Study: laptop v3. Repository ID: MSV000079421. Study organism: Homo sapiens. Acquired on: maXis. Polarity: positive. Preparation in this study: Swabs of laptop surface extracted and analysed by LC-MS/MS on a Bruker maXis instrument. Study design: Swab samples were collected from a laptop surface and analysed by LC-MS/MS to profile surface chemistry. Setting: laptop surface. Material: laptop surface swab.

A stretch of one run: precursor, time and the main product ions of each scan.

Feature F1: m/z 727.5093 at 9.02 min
(727.5098 100); (724.8397 10)
(725.1707 6); (685.4373 6)
(725.5168 6); (226.9499 5)
(725.5668 4); (725.8434 4)
(249.1154 4); (705.8278 3)
(724.5485 3); (723.9572 3)
(365.1483 3); (723.5690 3)
(687.4460 3); (686.4473 3)
(661.4625 2); (591.4370 2)
(158.9615 2); (265.9567 2)
(417.2143 2); (654.7746 2)
(661.2937 2); (688.4651 2)
(724.0971 2); (211.0954 2)
(151.1352 2); (683.6732 2)
(725.3359 2); (197.9780 2)
(706.1615 2); (706.2349 2)
(724.9903 2); (641.8333 2)
(686.1348 2)

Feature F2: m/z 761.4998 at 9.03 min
(727.5037 100); (728.0103 48)
(728.5120 28); (759.5488 24)
(362.9216 19); (226.9515 16)
(759.8334 16); (712.0757 15)
(475.2703 14); (758.5403 14)
(352.8890 14); (746.7186 13)
(726.9736 13); (705.8280 12)
(725.4731 12); (757.6425 12)
(184.0815 12); (404.9538 12)
(439.3651 12); (759.1758 12)
(752.2061 11); (758.9731 11)
(484.3346 11); (387.2054 11)
(416.2724 11); (338.1102 10)
(729.0099 10); (132.9869 10)
(549.4590 10); (213.0152 10)
(229.0028 10); (653.3659 10)
(725.9017 10); (735.4804 10)
(129.9930 10); (485.3942 10)

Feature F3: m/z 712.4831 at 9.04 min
(712.4886 100); (709.5151 37)
(710.4787 28); (226.9514 25)
(265.9615 25); (709.4656 22)
(443.9271 20); (645.4598 17)
(687.1409 17); (710.7286 16)
(401.2568 15); (680.4637 15)
(686.1556 15); (249.1122 15)
(508.9440 15); (602.5048 15)
(681.4548 15); (241.9335 14)
(325.1969 14); (710.3893 14)
(203.1370 14); (309.1344 14)
(439.1525 14); (123.0508 13)
(430.9079 13); (304.9734 13)
(309.9215 13); (371.2503 13)
(440.9506 13); (634.6143 13)
(399.2041 13); (668.4671 13)
(710.6437 13); (710.5753 12)
(235.1675 12); (297.7112 12)

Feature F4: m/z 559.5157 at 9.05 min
(559.5196 100); (233.1126 20)
(277.1626 15); (482.4022 15)
(175.1621 14); (310.2647 13)
(321.2393 13); (332.2271 12)
(226.9581 12); (505.2198 12)
(234.1288 12); (557.4011 12)
(266.0405 11); (299.1986 11)
(249.1436 11); (543.4254 11)
(542.3690 10); (217.0919 10)
(411.2809 10); (557.9100 10)
(216.9308 10); (484.2164 10)
(273.1516 9); (556.5060 9)
(291.1463 9); (287.0956 9)
(389.1879 9); (451.1049 9)
(495.3238 9); (447.9387 8)
(498.3955 8); (556.0557 7)
(129.9862 7); (315.3326 7)
(435.2731 6)

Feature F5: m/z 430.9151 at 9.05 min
(226.9481 100); (158.9641 42)
(311.2891 20); (365.1313 16)
(46.0402 15); (296.9807 14)
(261.1397 13); (298.1745 13)
(429.2550 13); (117.0852 12)
(221.1126 12); (161.0228 11)
(311.0252 11); (429.1794 11)
(227.9518 10); (90.9768 10)
(429.3273 10); (287.1765 9)
(312.1484 9); (327.2153 9)
(363.1849 9); (429.2963 9)
(428.3764 9); (265.9562 8)
(343.1749 8); (339.1201 8)
(354.0569 8); (185.0811 7)
(393.3021 7); (379.0860 7)
(415.2101 6); (428.3311 6)
(228.2542 6); (377.1797 5)

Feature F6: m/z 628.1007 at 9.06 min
(628.0992 100); (625.4490 27)
(625.4899 23); (369.2435 17)
(341.2143 16); (626.4944 14)
(370.2449 12); (265.9789 12)
(343.2117 12); (299.1539 10)
(430.9329 10); (561.5226 10)
(357.2312 9); (624.9630 9)
(591.7368 9); (126.8875 9)
(609.7552 9); (354.8843 9)
(585.3881 9); (354.0494 9)
(441.3304 9); (458.8500 9)
(197.9701 8); (217.0714 8)
(345.2557 8); (561.4695 8)
(571.4701 8); (593.5473 8)
(621.1261 8); (89.0393 8)
(364.2923 8)

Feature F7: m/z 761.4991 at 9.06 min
(727.5096 100); (728.0098 54)
(728.5100 53); (226.9526 42)
(759.5479 30); (757.5890 22)
(362.9145 14); (268.9709 14)
(430.9135 13); (759.0431 12)
(678.5509 11); (197.9780 10)
(758.5165 10); (377.2453 10)
(758.5842 9); (759.6689 9)
(758.6377 9); (367.2435 9)
(158.9640 9); (191.1411 9)
(243.9460 9); (741.5057 9)
(323.1597 8); (365.9452 8)
(420.8833 8); (723.9955 8)
(759.9704 8); (184.0788 8)
(537.9000 8); (758.0529 8)
(727.7345 8); (743.9498 8)
(243.2188 8); (421.2263 8)

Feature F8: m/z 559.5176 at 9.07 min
(559.5186 100); (233.1165 42)
(234.1214 20); (99.0442 17)
(217.0538 14); (557.8954 14)
(291.2040 14); (354.1842 13)
(391.2895 13); (185.8990 13)
(281.3096 13); (253.1078 12)
(557.3835 12); (129.9839 12)
(329.2653 12); (474.5076 12)
(203.1739 11); (315.0925 11)
(513.4595 11); (284.9836 11)
(556.4263 11); (218.9240 10)
(234.0588 10); (116.9712 10)
(545.3602 10); (432.2415 10)
(517.3678 10); (252.9619 9)
(313.1717 9); (306.1766 9)
(263.1584 9); (289.1344 8)
(249.1467 8); (502.4748 8)
(207.1586 7); (292.1957 7)

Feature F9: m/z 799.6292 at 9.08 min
(799.6268 100); (226.9552 38)
(797.6160 25); (129.9904 23)
(728.5164 18); (517.3309 16)
(795.6139 15); (358.2149 15)
(518.2878 15); (797.5626 14)
(433.7229 14); (517.2689 13)
(290.8376 13); (296.9362 13)
(512.3831 13); (632.4470 12)
(718.5002 12); (519.3384 12)
(683.4548 12); (714.9653 12)
(216.9258 11); (448.2207 11)
(405.2980 11); (471.9122 11)
(499.3816 11); (503.2926 11)
(649.3768 11); (430.9052 11)
(596.4577 11); (603.4178 11)
(660.4604 11); (796.6437 11)
(158.9841 11); (257.1320 11)
(525.4332 11); (790.0847 11)

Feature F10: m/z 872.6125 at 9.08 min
(872.6161 100); (226.9512 94)
(362.9283 67); (869.6351 63)
(870.6826 59); (401.9428 58)
(869.6103 57); (870.6221 48)
(869.6528 47); (294.9386 36)
(559.5251 36); (158.9637 34)
(265.9644 33); (810.6108 32)
(431.9208 30); (498.9005 28)
(827.5626 28); (851.2620 27)
(843.9789 26); (171.1195 25)
(560.5270 25); (337.1090 25)
(868.7078 25); (419.0440 24)
(125.9842 23); (787.6607 23)
(871.0654 23); (471.0141 23)
(654.3116 23); (761.4458 23)
(226.1111 22); (648.9107 22)
(162.0248 21); (267.1867 21)
(655.0189 21); (835.1172 21)

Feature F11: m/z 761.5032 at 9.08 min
(727.5099 100); (728.0079 74)
(759.5579 35); (728.5116 35)
(759.5663 31); (729.0122 26)
(729.5186 17); (226.9527 16)
(758.5738 15); (265.9669 12)
(728.6152 11); (746.4741 10)
(133.1062 9); (757.8613 9)
(366.1430 9); (284.9937 8)
(440.3660 8); (381.3272 8)
(758.0311 8); (459.0123 8)
(489.1033 8); (727.3246 8)
(744.1993 8); (158.9643 8)
(430.9485 8); (197.9752 8)
(115.1119 7); (411.3454 7)
(590.8423 7); (757.4702 7)
(504.0004 7); (649.4731 7)
(706.4965 7); (321.2234 7)
(365.1262 7); (502.2965 7)

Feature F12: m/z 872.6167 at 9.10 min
(872.6086 100); (870.6490 32)
(869.6552 31); (226.9510 27)
(430.9151 27); (265.9707 22)
(870.5757 21); (362.9225 19)
(868.6277 18); (869.5919 17)
(469.9251 16); (559.5104 16)
(158.9638 15); (401.9288 15)
(847.2100 15); (856.8861 15)
(294.9401 14); (498.9065 14)
(319.3491 14); (426.1439 13)
(677.4988 13); (673.9035 13)
(399.2829 13); (528.4222 13)
(439.9814 13); (802.6479 13)
(784.6599 12); (161.0541 12)
(191.1050 12); (257.0392 12)
(868.1164 12); (262.9000 12)
(333.1551 12); (537.9137 12)
(595.8887 12); (770.8181 12)

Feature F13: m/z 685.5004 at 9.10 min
(401.2284 100); (402.2309 44)
(685.4984 33); (399.2133 24)
(545.3732 22); (403.2413 14)
(629.4641 12); (100.9590 12)
(401.9536 11); (667.1356 11)
(628.1227 11); (683.4873 10)
(226.9530 10); (428.3058 10)
(207.0553 10); (304.9734 10)
(432.2657 10); (416.2718 10)
(630.4573 9); (205.0885 9)
(296.1653 9); (347.2496 9)
(653.4208 9); (121.0646 9)
(160.1242 9); (234.0737 9)
(331.2017 9); (493.0774 9)
(577.4565 9); (666.7910 9)
(266.0855 9); (427.2324 9)
(551.3476 9); (602.3992 9)
(375.2042 9); (404.2514 9)

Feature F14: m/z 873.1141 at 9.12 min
(873.1167 100); (430.9105 25)
(265.9595 20); (869.6390 16)
(605.8993 16); (401.9415 14)
(870.6594 13); (870.5959 13)
(469.9253 12); (430.9542 12)
(810.5986 12); (267.1525 11)
(537.9186 11); (869.9411 10)
(322.1739 10); (488.8748 10)
(871.5312 10); (345.0341 10)
(868.6630 10); (337.1186 10)
(355.2441 9); (559.4965 9)
(226.9548 9); (362.9312 9)
(546.3638 9); (805.0793 9)
(402.9995 8); (402.9316 8)
(498.9220 8); (553.4611 8)
(227.9659 8); (420.3110 8)
(559.5638 8); (666.5457 8)
(699.9604 8); (790.5825 8)

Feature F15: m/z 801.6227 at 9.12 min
(799.6296 100); (799.6211 62)
(158.9613 39); (727.5100 36)
(622.7975 35); (226.9520 35)
(380.1438 30); (517.2726 30)
(797.5692 30); (124.0919 28)
(660.9666 26); (488.2814 25)
(718.4844 25); (177.0410 25)
(219.9551 25); (391.9153 24)
(444.9976 24); (778.8456 24)
(709.1763 23); (764.7693 23)
(766.5466 23); (798.6261 23)
(629.5101 22); (689.5927 22)
(734.4832 22); (259.1737 22)
(565.3555 22); (255.9504 21)
(784.0542 21); (798.8622 21)
(215.0634 21); (420.9799 21)
(566.8885 21); (233.0712 20)
(243.1258 20); (267.1510 20)

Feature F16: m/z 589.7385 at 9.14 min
(589.7393 100); (181.0824 11)
(587.5453 10); (586.9104 9)
(158.9561 7); (586.4775 7)
(226.9506 7); (587.4585 7)
(587.4246 7); (270.9109 6)
(284.1543 6); (159.1191 6)
(305.1594 6); (377.2521 6)
(275.1588 6); (277.1785 6)
(587.6212 6); (181.9450 6)
(531.4658 6); (196.0989 5)
(289.1776 5); (303.0834 5)
(320.1666 5); (303.1928 5)
(306.1619 5); (363.1764 5)
(183.1029 5)

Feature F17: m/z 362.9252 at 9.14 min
(158.9636 100); (226.9566 77)
(361.2349 52); (346.9454 45)
(243.1017 38); (251.0896 38)
(332.7448 36); (178.0659 35)
(342.1838 34); (233.1142 33)
(59.0030 31); (133.1219 31)
(137.0392 30); (242.1215 30)
(361.1991 30); (249.1524 29)
(360.2416 29); (361.2803 29)
(79.9593 28); (90.9728 28)
(105.0292 27); (361.1593 27)
(215.1211 26); (141.9760 24)
(159.9628 23); (234.0552 23)
(301.8039 23); (242.9794 23)
(129.9836 22); (303.1561 22)

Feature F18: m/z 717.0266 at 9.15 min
(714.5386 100); (713.5365 94)
(226.9501 71); (681.9982 69)
(715.0236 59); (398.2738 57)
(447.9057 53); (265.9653 50)
(503.3519 50); (397.2754 47)
(362.9251 45); (714.0134 41)
(686.5216 39); (313.2096 37)
(403.2461 37); (555.4149 37)
(231.1935 36); (305.1745 35)
(362.2069 34); (442.2739 34)
(292.1712 33); (467.3345 33)
(214.1539 32); (602.4397 32)
(616.3957 32); (638.7320 32)
(158.9590 31); (270.9741 31)
(426.2378 31); (695.5775 31)
(270.8912 31); (115.1114 30)
(236.9848 30); (389.2339 30)
(157.1312 29); (272.1954 29)

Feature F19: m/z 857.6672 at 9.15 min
(857.6672 100); (855.6365 23)
(447.8974 15); (226.9507 14)
(825.0317 13); (447.3191 12)
(734.3787 12); (829.0577 12)
(498.9008 12); (854.6089 12)
(807.6519 11); (166.8103 11)
(672.9251 11); (855.0002 11)
(401.9452 10); (765.6308 10)
(704.4321 10); (825.1174 10)
(265.9615 10); (821.4486 10)
(173.1503 9); (419.0999 9)
(580.9063 9); (640.3965 9)
(599.4709 9); (653.9742 9)
(788.3062 9); (230.1291 9)
(603.2795 9); (719.5275 9)

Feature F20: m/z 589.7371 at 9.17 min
(589.7368 100); (587.4117 12)
(275.1593 11); (587.5353 11)
(571.4341 11); (270.1542 11)
(184.8914 9); (316.0866 9)
(584.2974 9); (281.1310 9)
(534.5901 8); (587.9032 8)
(430.9085 8); (457.3106 8)
(181.0843 8); (372.0046 8)
(586.4191 8); (587.5963 8)
(245.0876 7); (587.2891 7)
(184.1369 7); (275.8613 7)
(307.1775 7); (333.1970 7)
(518.3838 7); (103.0754 7)
(559.2452 7); (586.8815 7)
(344.0094 7); (562.3155 7)
(588.1588 6); (558.8926 6)

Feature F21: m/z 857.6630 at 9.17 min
(857.6628 100); (158.9625 24)
(601.4265 23); (265.9632 20)
(823.5897 18); (718.5045 17)
(582.3043 16); (310.9390 15)
(719.0004 15); (243.1775 14)
(350.7137 14); (824.5944 14)
(854.6036 14); (723.3970 13)
(285.1462 13); (832.8605 13)
(855.6256 13); (246.0848 13)
(771.5286 13); (792.5183 13)
(365.1862 13); (838.5676 13)
(347.1700 12); (491.0502 12)
(747.5317 12); (854.8921 12)
(358.8375 12); (436.1834 12)
(531.4178 12); (129.9876 12)
(456.2736 12); (751.5903 12)
(855.3631 12); (197.1242 12)
(678.4532 12); (719.9941 12)

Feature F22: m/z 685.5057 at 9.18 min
(401.2324 100); (685.5032 30)
(402.2328 26); (226.9495 5)
(662.4550 5); (392.1987 5)
(125.0974 4); (405.2163 4)
(683.4879 4); (551.0170 4)
(196.1523 4); (265.9536 4)
(304.1931 4); (682.8935 4)
(141.0940 4); (95.0908 4)
(203.0634 4); (387.2993 4)
(579.4709 4); (209.1152 4)
(399.2036 4); (658.5607 4)
(670.4891 4); (377.2299 4)
(507.3586 4); (382.1081 4)
(126.1003 4); (218.9211 4)
(431.2912 4); (280.2633 3)
(397.1685 3); (667.1246 3)
(269.1862 3)

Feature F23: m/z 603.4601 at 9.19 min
(347.2183 100); (603.4517 58)
(319.1877 29); (265.9613 29)
(348.2258 25); (601.5444 20)
(601.4973 19); (129.9870 16)
(601.2461 14); (259.1608 13)
(260.1317 11); (260.1798 11)
(299.1642 11); (320.1888 11)
(346.2731 10); (183.0577 10)
(301.1903 10); (341.1225 10)
(82.9820 10); (226.9494 10)
(264.9810 10); (313.6857 10)
(571.8611 10); (158.9646 9)
(345.2003 9); (192.0329 9)
(197.9752 9); (366.1202 8)
(209.1094 8); (545.3555 8)
(601.4379 8); (343.2302 8)
(346.1949 8); (501.2898 8)
(302.1641 8); (312.1801 8)

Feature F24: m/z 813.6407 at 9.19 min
(813.6352 100); (226.9514 48)
(265.9616 38); (810.5873 32)
(531.3431 30); (249.1468 29)
(500.2885 28); (527.2900 26)
(727.5084 22); (225.0748 20)
(338.1029 20); (402.2971 20)
(236.9947 19); (421.2205 19)
(542.7442 19); (267.9804 19)
(158.9687 19); (197.9808 19)
(257.9809 19); (339.9666 19)
(105.8953 18); (554.3702 18)
(810.0577 18); (811.5678 18)
(371.1753 18); (450.2565 18)
(265.1137 17); (789.5259 17)
(811.0874 17); (304.9669 16)
(583.4797 16); (164.9309 16)
(602.4071 16); (777.0483 16)
(132.9846 16); (193.1201 16)

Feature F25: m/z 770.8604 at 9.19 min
(226.9524 100); (362.9228 39)
(430.9159 35); (768.5532 30)
(768.6013 19); (158.9615 18)
(767.6370 17); (401.9396 14)
(660.9924 13); (769.2025 13)
(769.0271 13); (498.9001 12)
(767.5580 12); (405.3181 12)
(677.4326 12); (767.5811 11)
(513.3423 11); (654.0930 11)
(262.1626 11); (353.2006 11)
(432.9116 11); (473.2912 11)
(706.5484 11); (129.9890 10)
(485.2912 10); (634.8875 10)
(212.0991 10); (734.5208 10)
(768.1164 10); (749.8518 10)
(269.2025 9); (346.2430 9)
(350.9879 9); (728.4901 9)
(731.8770 9); (734.9897 9)

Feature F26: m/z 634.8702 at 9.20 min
(226.9526 100); (158.9624 54)
(362.9301 26); (294.9408 25)
(597.2529 19); (632.4991 16)
(430.9471 15); (365.1346 14)
(265.9636 14); (509.7847 13)
(609.0926 13); (376.2572 12)
(353.2081 12); (633.1092 12)
(609.7700 12); (121.1041 12)
(583.4028 12); (632.0820 11)
(400.1980 11); (423.7547 11)
(542.4107 11); (154.8220 11)
(241.0435 11); (291.1144 11)
(307.2632 11); (228.7351 11)
(353.2343 11); (226.9911 10)
(410.2331 10); (631.4911 10)
(589.4020 10); (564.0181 10)
(565.2230 10); (589.7400 10)
(319.1870 9); (405.2340 9)

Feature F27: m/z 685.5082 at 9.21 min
(401.2302 100); (402.2343 35)
(685.5016 26); (403.2486 14)
(158.9650 10); (683.4786 9)
(226.9532 8); (682.5635 8)
(429.2573 8); (362.9264 7)
(427.2837 7); (534.4196 7)
(258.1025 6); (431.2937 6)
(488.3257 6); (532.3529 6)
(349.1317 6); (661.4119 6)
(184.8974 6); (404.2513 6)
(177.0914 6); (543.3889 6)
(241.0468 6); (411.3558 6)
(644.3658 6); (459.3490 6)
(129.0742 6); (318.1819 6)
(129.9863 5); (264.9294 5)
(473.3522 5); (681.4659 5)
(112.0876 5); (200.0681 5)
(381.2965 5); (683.1592 5)

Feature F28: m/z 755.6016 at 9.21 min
(755.6058 100); (226.9529 35)
(753.5479 29); (365.1460 27)
(471.2738 20); (158.9627 15)
(615.4948 15); (735.3948 15)
(401.9466 14); (430.9159 14)
(174.0586 13); (690.4133 13)
(753.9912 13); (711.3779 13)
(591.3940 13); (676.8278 12)
(443.0536 12); (753.1806 12)
(125.1042 12); (313.7705 12)
(695.3737 12); (381.1373 12)
(499.3466 11); (719.4767 11)
(752.5639 11); (195.0945 11)
(382.3534 11); (389.1686 11)
(409.1749 11); (437.2963 11)
(473.2883 11)

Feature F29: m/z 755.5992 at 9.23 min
(755.6035 100); (226.9502 37)
(158.9635 34); (753.5930 26)
(129.9860 23); (337.6967 17)
(727.5055 16); (751.5430 16)
(337.0963 15); (711.3829 15)
(752.5767 14); (718.0736 14)
(473.2867 14); (265.9692 13)
(273.0694 13); (407.2338 13)
(419.2433 13); (472.2749 13)
(329.2074 13); (434.2322 13)
(443.2833 13); (727.3540 13)
(754.0448 13); (293.1175 12)
(216.9219 12); (227.0929 12)
(403.2415 12); (487.3280 12)
(737.4768 12); (753.2532 12)
(111.0163 12); (313.2067 12)
(429.3069 12); (446.3113 12)
(627.4508 12); (304.9599 11)

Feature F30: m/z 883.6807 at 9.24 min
(883.6791 100); (226.9527 32)
(200.9492 16); (265.9693 16)
(485.3020 15); (630.4188 14)
(310.9059 13); (597.4169 13)
(111.0435 12); (240.1366 12)
(275.1006 12); (307.1899 12)
(257.0873 12); (301.2154 12)
(435.2370 12); (233.1166 11)
(149.0789 11); (718.5000 11)
(866.1382 11); (589.3977 11)
(723.6743 11); (748.3439 11)
(744.8610 11); (813.1391 11)
(167.1010 10); (285.2656 10)
(343.2281 10); (660.4346 10)
(881.0801 10); (862.3967 10)
(337.0651 10); (826.5765 10)
(847.0836 10); (366.2913 10)
(565.4733 10); (599.3701 10)

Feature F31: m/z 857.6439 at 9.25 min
(226.9496 100); (855.6083 88)
(855.6553 80); (854.6414 52)
(854.6059 52); (670.4579 46)
(362.9299 45); (447.8991 44)
(309.1377 40); (444.9931 38)
(827.0854 34); (560.4673 33)
(856.0909 31); (856.1315 31)
(824.4510 30); (210.9364 29)
(265.9648 29); (599.4106 29)
(401.2128 29); (781.0165 28)
(834.4217 28); (855.8627 28)
(447.2181 28); (459.3798 28)
(486.9506 28); (642.5486 28)
(751.5841 28); (335.1875 27)
(430.9164 27); (792.5625 27)
(826.5822 27); (853.6951 27)
(384.1475 26); (505.4208 26)
(517.5317 26); (671.4418 26)

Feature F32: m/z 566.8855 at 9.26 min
(226.9523 100); (158.9627 59)
(362.9272 18); (123.8948 13)
(564.4107 12); (51.9705 11)
(195.1926 10); (288.2220 10)
(430.9142 10); (429.2904 9)
(251.1248 9); (503.8394 9)
(159.9684 9); (365.1378 9)
(86.9019 9); (198.9696 9)
(490.8505 9); (129.9929 9)
(267.1521 9); (155.0397 8)
(260.0482 8); (547.4423 8)
(120.8394 8); (110.8927 8)
(266.1117 8); (429.7767 8)
(227.9537 8); (499.3757 8)
(189.0436 7); (207.8746 7)
(223.1515 7); (231.0989 7)
(381.1716 7); (527.4031 7)

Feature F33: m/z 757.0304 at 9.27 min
(757.0315 100); (755.5265 41)
(265.9614 25); (736.5319 23)
(728.0123 19); (753.5452 19)
(754.0610 18); (727.5122 18)
(755.0361 17); (739.0003 16)
(753.4966 16); (754.5812 16)
(321.2891 16); (469.9350 16)
(754.5045 16); (226.9569 15)
(754.5455 15); (362.9281 14)
(724.3965 14); (719.4756 14)
(639.1555 13); (753.6107 13)
(718.8517 13); (627.3859 13)
(740.2117 13); (510.8445 12)
(739.5139 12); (503.3530 12)
(430.9201 12); (566.8880 12)
(647.4725 12); (149.0206 12)
(283.0966 12); (380.0737 11)
(470.2934 11); (542.8875 11)

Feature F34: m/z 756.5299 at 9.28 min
(756.5318 100); (754.5273 14)
(353.0578 10); (726.0411 9)
(727.5261 8); (226.9529 8)
(753.5368 7); (752.5289 7)
(753.5737 7); (409.2832 6)
(740.6722 6); (265.9632 6)
(700.1603 6); (608.3911 6)
(443.9160 6); (746.9036 6)
(284.9837 6); (401.9568 6)
(430.9207 5); (733.8690 5)
(488.0309 5); (505.3362 5)
(753.7286 5); (447.2236 5)
(358.1660 5); (581.3970 5)
(199.9499 5); (249.1531 5)
(341.0271 5); (407.2501 5)
(142.9377 5)

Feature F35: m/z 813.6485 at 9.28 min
(813.6456 100); (226.9523 36)
(811.5784 26); (129.9852 16)
(265.9602 15); (811.6582 11)
(429.2536 10); (529.3259 9)
(792.5574 9); (531.3168 9)
(616.6197 8); (501.2814 8)
(666.7922 8); (781.5811 8)
(676.9411 8); (336.9229 7)
(663.4229 7); (810.2616 7)
(159.1421 7); (227.9689 7)
(269.0623 7); (333.9438 7)
(543.4255 7); (627.5309 7)
(811.0412 7); (217.0840 7)
(262.1240 7); (657.4693 7)
(810.5760 7); (224.2611 6)
(149.0499 6); (575.3665 6)
(665.1141 6); (92.0612 6)
(174.9516 6); (680.4431 6)

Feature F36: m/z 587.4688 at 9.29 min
(142.9520 100); (130.0027 90)
(303.1916 88); (317.2037 88)
(418.2452 84); (213.1140 81)
(303.3336 79); (585.9417 79)
(275.1651 76); (487.3283 76)
(217.0041 72); (455.4191 72)
(401.9583 71); (585.4166 71)
(347.0057 69); (502.3456 69)
(474.3145 67); (119.0862 66)
(174.0323 66); (445.2955 66)
(261.1468 64); (447.3414 64)

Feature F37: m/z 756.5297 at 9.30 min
(756.5316 100); (226.9524 15)
(158.9657 12); (742.7460 6)
(197.9751 6); (732.8347 6)
(752.5595 6); (294.9402 5)
(265.9656 5); (754.8659 5)
(557.0126 5); (712.3940 5)
(362.9334 5); (593.8912 5)
(728.0006 5); (420.8811 4)
(158.9916 4); (366.1468 4)
(537.9183 4); (567.9113 4)
(736.8398 4); (267.1866 4)
(401.3085 4); (469.9320 4)
(471.3041 4); (539.0212 4)
(639.9654 4); (437.1877 4)
(723.6316 4); (734.7847 4)
(385.0757 3); (428.6974 3)
(563.3759 3); (578.5377 3)

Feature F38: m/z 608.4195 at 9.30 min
(608.4161 100); (158.9715 26)
(267.1541 25); (203.0690 22)
(265.9677 22); (589.4060 20)
(227.9568 15); (327.1937 15)
(255.1206 14); (231.0778 14)
(136.0056 13); (492.9102 13)
(516.3291 13); (580.3902 13)
(586.1003 13); (164.9870 12)
(310.3102 12); (542.2346 12)
(197.9835 12); (129.9893 12)
(267.2386 12); (335.2713 12)
(211.1386 11); (263.1326 11)
(301.2107 11); (348.2189 11)
(139.0957 11); (577.8539 11)
(135.0016 10); (200.9561 10)
(226.9620 10); (475.1748 10)
(107.0382 10); (332.9451 10)
(606.4812 10); (230.9357 9)

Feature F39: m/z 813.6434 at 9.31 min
(813.6430 100); (226.9536 17)
(158.9622 13); (265.9638 13)
(811.5793 13); (811.0884 11)
(197.9751 10); (689.5088 9)
(529.3278 9); (426.3209 8)
(528.2949 8); (97.0123 8)
(457.3688 8); (362.9423 8)
(106.8634 8); (527.3401 8)
(581.4015 8); (613.4041 8)
(684.4531 8); (780.5220 8)
(809.5312 8); (349.1610 7)
(734.3373 7); (135.0010 7)
(530.3527 7); (228.1400 7)
(294.9315 7); (454.9607 7)
(812.0862 7); (227.9508 7)
(266.9728 7); (806.5353 7)
(555.3505 7); (639.4474 7)
(658.5452 7); (795.5100 7)

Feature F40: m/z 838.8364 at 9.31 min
(430.9164 100); (226.9516 76)
(362.9269 59); (566.8919 41)
(702.8806 27); (265.9682 26)
(498.8917 24); (757.5382 24)
(836.0827 21); (682.6179 20)
(500.9513 18); (499.9104 18)
(835.5829 17); (758.5456 17)
(835.6320 17); (243.9343 16)
(836.8060 16); (836.6276 16)
(758.0856 15); (757.6070 15)
(634.8524 15); (440.9335 14)
(838.8390 14); (350.0311 14)
(158.9619 14); (215.1391 14)
(227.9559 14); (628.9012 14)
(772.5923 14); (835.2492 14)
(503.2193 14); (639.1324 14)
(834.5967 13)
